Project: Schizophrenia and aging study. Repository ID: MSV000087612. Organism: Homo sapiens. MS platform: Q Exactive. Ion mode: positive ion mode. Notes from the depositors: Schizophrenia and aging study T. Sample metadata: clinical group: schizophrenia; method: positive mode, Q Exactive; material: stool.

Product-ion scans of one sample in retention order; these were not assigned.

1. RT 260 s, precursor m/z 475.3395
69.0701 9
81.0699 18
95.0855 11
99.0803 9
133.1015 9
135.1171 10
149.0961 13
161.1322 10
459.3205 17
475.3387 100

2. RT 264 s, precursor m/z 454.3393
67.0544 7
69.0450 9
69.0701 6
81.0699 7
95.0855 8
109.1011 10
123.1168 7
133.1012 7
159.1171 6
454.3401 100

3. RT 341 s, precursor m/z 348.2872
67.0547 7
69.0703 8
71.0858 7
81.0700 10
90.9766 11
91.8877 8
95.0856 9
97.0649 7
169.0861 7
348.2870 100

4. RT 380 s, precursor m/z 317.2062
90.9765 13
91.8885 9
97.0648 10
99.0440 7
101.0597 6
109.1013 9
163.1110 6
182.8952 7
277.9889 6
317.2061 100

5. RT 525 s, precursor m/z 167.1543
84.9597 100
102.9702 15
120.9809 4
125.9864 4
143.9969 5
146.0299 3
167.1543 11

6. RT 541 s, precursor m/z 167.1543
84.9597 100
102.9702 16
120.9809 6
125.9863 4
128.0194 3
143.9970 5
146.0299 4
167.1542 19

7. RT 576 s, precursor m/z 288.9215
90.9766 100
96.9275 6
119.0135 7
150.9485 6
154.9904 9
220.9349 38
229.0302 7
237.9088 10
253.0699 7
271.1382 7
